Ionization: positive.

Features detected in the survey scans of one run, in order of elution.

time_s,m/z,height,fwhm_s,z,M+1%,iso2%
683,140.999,1.6e1,5,-,-,-
683,145.926,7.5e0,5,-,-,-
683,110.523,7.1e0,3,-,-,-
684,125.969,7.1e0,5,-,-,-
684,156.982,1.3e1,5,-,-,-
684,169.981,1.0e1,6,-,-,-
685,580.283,2.0e1,6,-,-,-
685,634.213,1.2e1,5,-,-,-
685,128.952,2.8e1,5,-,-,-
685,158.002,1.9e1,6,-,-,-
686,130.970,2.2e1,7,-,-,-
686,288.631,1.0e1,5,-,-,-
686,139.993,2.9e1,6,-,-,-
686,138.975,5.1e0,5,-,-,-
687,182.966,1.5e1,6,-,-,-
688,538.308,1.3e1,5,-,-,-
688,505.254,1.3e1,5,-,-,-
688,100.509,3.6e1,20,-,-,-
688,100.013,1.1e1,4,-,-,-
689,532.347,2.5e1,5,-,-,-
689,633.201,2.1e1,7,-,-,-
689,337.283,2.3e1,5,-,-,-
689,412.200,8.1e0,4,-,-,-
690,537.311,3.8e1,6,-,-,-
690,470.257,9.9e0,5,-,-,-
690,229.045,6.1e0,4,-,-,-
690,336.260,9.1e0,5,-,-,-
690,571.232,7.1e0,4,-,-,-
691,130.967,2.2e1,5,-,-,-
691,568.228,1.7e1,4,-,-,-
691,241.890,2.0e1,3,-,-,-
691,158.008,1.0e1,4,-,-,-
691,176.972,4.1e0,5,-,-,-
692,145.933,8.1e0,8,-,-,-
692,309.206,6.2e0,5,-,-,-
692,127.971,3.0e0,5,-,-,-
692,126.976,3.0e0,8,-,-,-
692,597.303,1.7e1,6,-,-,-
693,143.960,2.9e1,7,-,-,-
693,115.967,2.3e1,21,-,-,-
693,112.965,1.2e1,4,-,-,-
693,507.263,8.1e0,4,-,-,-
693,127.971,3.0e0,5,-,-,-
694,537.303,2.5e1,5,-,-,-
694,337.273,2.3e1,4,-,-,-
694,532.360,1.6e1,6,-,-,-
695,130.972,2.4e1,4,-,-,-
695,111.982,1.1e1,12,-,-,-
695,139.990,3.6e1,6,-,-,-
695,137.965,7.1e0,4,-,-,-
696,100.009,1.6e1,7,-,-,-
696,183.966,5.1e0,4,-,-,-
696,309.208,4.1e0,3,-,-,-
697,515.321,4.1e0,5,-,-,-
697,354.267,1.3e1,3,-,-,-
697,169.983,1.2e1,8,-,-,-
697,633.233,7.1e0,4,-,-,-
698,184.989,3.1e1,14,-,-,-
698,333.242,2.4e1,7,-,-,-
698,113.015,2.2e1,17,-,-,-
698,138.969,6.1e0,6,-,-,-
699,479.296,3.4e1,10,-,-,-
699,128.953,3.0e1,13,-,-,-
699,154.992,1.8e1,11,-,-,-
699,635.202,7.1e0,3,-,-,-
699,101.506,6.1e0,3,-,-,-
699,145.956,1.3e1,5,-,-,-
699,101.967,3.0e0,5,-,-,-
700,141.001,1.2e1,3,-,-,-
700,101.069,1.2e1,5,-,-,-
700,280.239,1.0e1,8,-,-,-
700,102.123,9.1e0,4,-,-,-
701,112.521,2.1e1,4,-,-,-
701,130.966,2.4e1,9,-,-,-
702,112.962,1.5e1,6,-,-,-
702,619.248,6.1e0,2,-,-,-
702,507.279,2.7e1,5,-,-,-
703,143.960,3.2e1,10,-,-,-
703,335.142,5.1e0,4,-,-,-
703,140.957,9.1e0,3,-,-,-
703,100.010,9.1e0,5,-,-,-
703,529.239,5.1e0,4,-,-,-
703,274.862,4.1e0,4,-,-,-
704,141.957,3.1e1,3,-,-,-
704,158.003,1.6e1,14,-,-,-
704,114.021,5.1e0,3,-,-,-
705,139.989,3.7e1,8,-,-,-
705,128.957,2.1e1,5,-,-,-
705,507.269,1.4e1,5,-,-,-
706,140.996,2.1e1,6,-,-,-
706,112.975,1.1e1,3,-,-,-
706,101.012,8.1e0,5,-,-,-
706,101.062,6.1e0,2,-,-,-
706,489.257,2.7e1,5,-,-,-
706,537.306,1.7e1,3,1,47,-
706,171.991,5.1e0,4,-,-,-
707,532.338,1.1e1,2,-,-,-
707,101.506,1.0e1,5,-,-,-
707,151.960,3.0e0,5,-,-,-
707,115.966,2.4e1,2,-,-,-
707,102.509,4.1e0,3,-,-,-
708,130.970,2.1e1,4,-,-,-
708,459.332,4.1e0,5,-,-,-
708,239.893,3.3e0,3,-,-,-
709,158.001,1.1e1,5,-,-,-
709,184.988,3.4e1,4,-,-,-
709,471.252,1.1e1,3,-,-,-
709,261.222,6.1e0,2,-,-,-
709,113.096,4.1e0,3,-,-,-
710,144.987,1.0e1,2,-,-,-
710,111.964,5.1e0,4,-,-,-
711,489.260,2.0e1,2,-,-,-
711,112.904,3.0e0,5,-,-,-
712,111.982,1.4e1,3,-,-,-
712,102.028,6.1e0,12,-,-,-
712,140.997,2.3e1,5,-,-,-
712,159.972,1.3e1,5,-,-,-
712,508.259,3.0e0,3,-,-,-
712,129.962,3.0e0,4,-,-,-
713,279.233,3.1e1,5,-,-,-
713,130.967,2.7e1,6,-,-,-
713,143.045,4.1e0,3,-,-,-
713,525.402,3.0e0,4,-,-,-
713,147.939,3.0e0,5,-,-,-
714,313.239,2.9e1,2,-,-,-
714,528.408,2.6e1,5,-,-,-
714,243.886,1.2e1,5,-,-,-
714,508.259,3.0e0,3,-,-,-
714,108.020,3.0e0,8,-,-,-
714,484.378,3.6e1,4,-,-,-
714,446.307,7.1e0,7,-,-,-
715,115.967,2.9e1,18,-,-,-
715,423.341,2.0e1,4,-,-,-
715,468.390,1.8e1,7,-,-,-
715,394.355,9.1e0,5,-,-,-
715,101.502,4.1e0,5,-,-,-
715,102.510,4.1e0,8,-,-,-
715,396.330,3.9e1,3,-,-,-
715,110.522,6.1e0,5,-,-,-
716,291.253,3.0e1,5,-,-,-
716,112.515,2.0e1,6,-,-,-
716,114.019,5.6e0,7,-,-,-
716,126.959,3.0e0,6,-,-,-
716,434.234,3.0e0,3,-,-,-
716,706.073,2.0e0,5,-,-,-
717,313.242,2.7e1,6,-,-,-
717,128.955,2.2e1,5,-,-,-
717,512.400,8.1e0,5,-,-,-
717,124.965,6.2e0,3,-,-,-
717,102.126,5.1e0,9,-,-,-
717,597.299,1.8e1,5,-,-,-
717,116.968,3.0e0,5,-,-,-
718,110.017,3.3e1,5,-,-,-
718,579.298,3.1e1,6,-,-,-
718,112.959,1.3e1,6,-,-,-
718,142.989,1.0e1,7,-,-,-
718,137.963,7.1e0,4,-,-,-
718,127.967,3.0e0,7,-,-,-
718,445.313,3.9e1,6,-,-,-
718,410.356,3.8e1,7,-,-,-
718,163.991,7.1e0,6,-,-,-
718,102.011,4.1e0,3,-,-,-
719,156.987,9.1e0,9,-,-,-
719,112.089,5.1e0,3,-,-,-
719,113.964,3.9e1,4,-,-,-
719,100.015,1.7e1,10,-,-,-
720,101.072,1.6e1,11,-,-,-
720,178.990,4.1e0,4,-,-,-
720,182.971,2.5e1,6,-,-,-
721,140.998,2.2e1,7,-,-,-
721,277.185,1.7e1,5,-,-,-
721,621.424,5.1e0,5,-,-,-
721,103.956,3.0e0,3,-,-,-
722,313.903,9.1e0,6,-,-,-
723,113.014,2.2e1,12,-,-,-
723,455.302,1.1e1,4,-,-,-
723,379.306,3.1e1,7,-,-,-
723,424.367,3.0e1,5,-,-,-
723,113.516,3.0e0,5,-,-,-
723,271.068,2.0e0,3,-,-,-
724,410.348,3.4e1,5,-,-,-
724,381.345,9.1e0,4,-,-,-
724,102.133,6.6e0,2,-,-,-
724,576.423,4.1e0,5,-,-,-
724,127.966,3.0e0,4,-,-,-
724,165.990,1.3e1,4,-,-,-
724,159.974,9.1e0,3,-,-,-
724,101.066,7.1e0,4,-,-,-
725,313.233,2.2e1,3,-,-,-
725,129.997,7.1e0,2,-,-,-
725,284.905,4.1e0,5,-,-,-
725,184.986,3.9e1,10,-,-,-
725,128.958,2.3e1,2,-,-,-
725,102.028,6.1e0,3,-,-,-
726,144.982,9.1e0,7,-,-,-
726,469.389,4.1e0,4,-,-,-
726,655.221,3.0e0,2,-,-,-
726,596.666,2.0e0,4,-,-,-
726,138.975,8.3e0,4,-,-,-
726,555.401,3.0e0,4,-,-,-
727,101.507,8.1e0,12,-,-,-
728,108.964,5.1e0,6,-,-,-
728,458.345,4.1e0,3,-,-,-
728,223.985,1.2e1,4,1,25,-
728,389.817,5.1e0,7,-,-,-
729,522.362,2.9e1,6,-,-,-
729,126.967,8.1e0,5,-,-,-
729,380.334,2.7e1,5,-,-,-
729,102.510,5.1e0,7,-,-,-
729,116.981,3.0e0,5,-,-,-
730,112.519,2.2e1,4,-,-,-
730,117.961,1.3e1,6,-,-,-
730,423.328,1.3e1,5,-,-,-
730,100.958,7.1e0,3,-,-,-
730,145.954,1.8e1,5,-,-,-
730,485.387,6.1e0,3,-,-,-
730,619.280,4.1e0,5,-,-,-
730,110.520,3.0e0,5,-,-,-
730,108.019,2.0e0,3,-,-,-
730,412.214,2.0e0,3,-,-,-
731,336.295,2.3e1,7,-,-,-
731,410.353,3.1e1,3,-,-,-
731,113.016,2.2e1,3,-,-,-
731,468.393,1.1e1,4,-,-,-
731,446.311,1.0e1,3,-,-,-
731,130.007,5.1e0,4,-,-,-
732,379.300,2.5e1,7,-,-,-
732,349.290,1.7e1,4,-,-,-
732,142.986,9.9e0,5,-,-,-
732,116.968,4.1e0,4,-,-,-
732,410.346,3.1e1,5,-,-,-
732,260.892,8.1e0,4,-,-,-
733,366.325,3.1e1,7,-,-,-
733,523.367,9.1e0,4,-,-,-
733,313.905,9.1e0,6,-,-,-
733,102.010,5.8e0,3,-,-,-
733,109.518,4.1e0,4,-,-,-
733,512.419,3.0e0,5,-,-,-
733,109.017,3.0e0,4,-,-,-
734,433.232,7.1e0,5,-,-,-
734,113.018,2.3e1,10,-,-,-
734,125.970,1.2e1,4,-,-,-
735,100.956,7.1e0,6,-,-,-
735,113.522,5.1e0,2,-,-,-
736,454.293,3.2e1,5,-,-,-
736,103.965,4.1e0,2,-,-,-
736,128.952,2.2e1,10,-,-,-
736,195.999,6.1e0,8,-,-,-
737,112.718,4.1e0,4,-,-,-
737,111.711,3.0e0,5,-,-,-
737,223.993,1.8e1,9,-,-,-
737,371.284,1.3e1,4,-,-,-
737,183.952,4.1e0,7,-,-,-
737,381.327,3.0e0,3,-,-,-
738,169.980,1.1e1,5,-,-,-
738,125.963,7.1e0,5,-,-,-
738,349.297,1.3e1,2,-,-,-
738,335.271,1.1e1,4,-,-,-
738,139.469,2.0e0,4,-,-,-
739,113.967,3.5e1,11,-,-,-
739,100.011,1.5e1,18,-,-,-
739,108.961,5.1e0,6,-,-,-
740,158.003,2.0e1,3,-,-,-
740,205.206,6.1e0,5,-,-,-
740,427.315,2.0e0,5,-,-,-
740,101.074,1.4e1,7,-,-,-
741,117.957,1.0e1,5,-,-,-
741,112.965,1.0e1,6,-,-,-
741,103.958,5.1e0,3,-,-,-
741,111.826,2.0e0,6,-,-,-
741,415.294,1.1e1,3,-,-,-
741,102.130,8.7e0,6,-,-,-
741,131.528,4.1e0,5,-,-,-
741,580.325,3.0e0,2,-,-,-
741,166.981,2.0e0,5,-,-,-
742,101.509,1.2e1,6,-,-,-
742,114.972,6.1e0,5,-,-,-
743,113.964,3.8e1,6,-,-,-
743,142.991,1.4e1,15,-,-,-
743,117.964,1.0e1,7,-,-,-
743,524.359,7.1e0,4,-,-,-
743,199.994,4.1e0,3,-,-,-
744,125.965,9.4e0,3,-,-,-
744,102.029,6.1e0,4,-,-,-
744,127.965,4.3e0,7,-,-,-
744,341.880,3.0e0,3,-,-,-
745,110.017,3.6e1,4,-,-,-
745,114.075,6.1e0,6,-,-,-
745,128.953,1.8e1,9,-,-,-
745,600.466,5.1e0,9,-,-,-
746,137.967,1.3e1,9,-,-,-
746,101.965,4.1e0,6,-,-,-
746,110.019,3.3e1,86,-,-,-
746,140.996,2.6e1,23,-,-,-
746,102.128,9.1e0,4,-,-,-
746,473.349,8.1e0,6,-,-,-
746,163.991,5.1e0,3,-,-,-
746,284.924,4.1e0,4,-,-,-
747,101.067,1.3e1,4,-,-,-
747,217.984,2.0e0,4,-,-,-
747,156.986,1.1e1,5,-,-,-
747,140.950,1.1e1,6,-,-,-
747,254.897,4.3e0,4,-,-,-
748,130.966,1.7e1,6,-,-,-
748,159.967,1.7e1,3,-,-,-
748,459.294,2.0e0,4,-,-,-
748,241.889,2.3e1,6,-,-,-
748,523.349,1.9e1,3,-,-,-
748,125.960,5.1e0,4,-,-,-
748,302.152,2.0e0,5,-,-,-
749,154.973,2.3e1,6,-,-,-
749,243.886,2.0e1,11,-,-,-
749,556.443,7.2e0,5,-,-,-
749,335.253,5.1e0,4,-,-,-
750,112.958,6.1e0,5,-,-,-
750,100.964,3.9e0,6,-,-,-
751,101.507,1.2e1,6,-,-,-
751,110.518,5.1e0,2,-,-,-
751,143.961,4.0e1,27,-,-,-
751,301.147,1.5e1,2,-,-,-
751,279.157,1.2e1,2,-,-,-
751,117.962,9.1e0,6,-,-,-
751,108.968,7.1e0,5,-,-,-
751,108.021,3.0e0,4,-,-,-
751,368.818,2.0e0,3,-,-,-
752,480.308,8.1e0,4,-,-,-
752,506.826,3.0e0,4,-,-,-
752,146.989,3.0e0,4,-,-,-
752,410.328,2.0e0,5,-,-,-
753,113.963,3.9e1,5,-,-,-
753,149.025,2.9e1,13,-,-,-
753,100.011,1.5e1,8,-,-,-
753,138.981,1.2e1,6,-,-,-
753,102.128,6.1e0,5,-,-,-
753,182.190,5.1e0,2,-,-,-
753,100.015,1.4e1,6,-,-,-
753,111.976,9.5e0,4,-,-,-
753,112.623,5.1e0,6,-,-,-
753,112.129,3.1e0,3,-,-,-
754,256.911,4.1e0,4,-,-,-
754,102.034,3.0e0,3,-,-,-
754,244.894,5.1e0,4,-,-,-
754,499.777,2.0e0,5,-,-,-
755,154.968,2.1e1,6,-,-,-
755,101.010,8.1e0,2,-,-,-
756,254.913,4.1e0,4,-,-,-
757,151.979,7.4e0,7,-,-,-
757,146.980,7.1e0,5,-,-,-
757,124.958,7.0e0,4,-,-,-
757,113.518,5.1e0,7,-,-,-
757,438.369,3.5e0,5,-,-,-
758,182.970,3.4e1,14,-,-,-
758,115.966,3.0e1,20,-,-,-
758,117.959,2.0e1,3,-,-,-
758,340.351,1.0e1,4,-,-,-
758,100.958,7.1e0,3,-,-,-
758,101.504,7.1e0,4,-,-,-
759,101.007,9.1e0,4,-,-,-
759,205.091,7.1e0,4,-,-,-
759,101.968,6.1e0,5,-,-,-
759,155.974,5.9e0,5,-,-,-
759,113.965,3.5e1,44,-,-,-
759,517.361,9.1e0,7,-,-,-
759,111.749,3.9e0,4,-,-,-
759,131.526,3.0e0,3,-,-,-
760,125.969,1.0e1,4,-,-,-
760,282.913,9.2e0,4,-,-,-
760,215.892,4.1e0,5,-,-,-
760,113.017,3.1e1,4,-,-,-
760,178.999,7.1e0,5,-,-,-
761,138.977,8.1e0,5,-,-,-
761,451.370,7.1e0,4,-,-,-
761,340.363,1.2e1,4,-,-,-
761,517.380,1.0e1,6,-,-,-
761,130.011,4.1e0,7,-,-,-
761,109.514,2.0e0,4,-,-,-
762,141.958,3.4e1,5,-,-,-
762,114.018,8.1e0,13,-,-,-
762,306.889,7.1e0,4,-,-,-
762,102.135,4.1e0,8,-,-,-
762,472.748,2.0e0,8,-,-,-
763,114.969,5.1e0,4,-,-,-
763,111.391,4.1e0,4,-,-,-
763,380.337,4.1e0,3,-,-,-
763,141.983,3.2e1,4,-,-,-
763,337.275,2.8e1,5,-,-,-
763,140.993,2.5e1,5,-,-,-
763,154.992,1.3e1,6,-,-,-
764,473.339,2.6e1,3,-,-,-
764,149.023,1.8e1,5,-,-,-
764,284.914,1.4e1,8,-,-,-
764,335.269,1.0e1,4,-,-,-
764,102.090,4.1e0,6,-,-,-
764,154.965,1.5e1,7,-,-,-
764,407.332,1.3e1,5,-,-,-
764,101.012,9.1e0,6,-,-,-
765,113.015,2.9e1,26,-,-,-
765,112.966,1.6e1,7,-,-,-
765,137.964,1.3e1,5,-,-,-
765,223.995,1.7e1,6,-,-,-
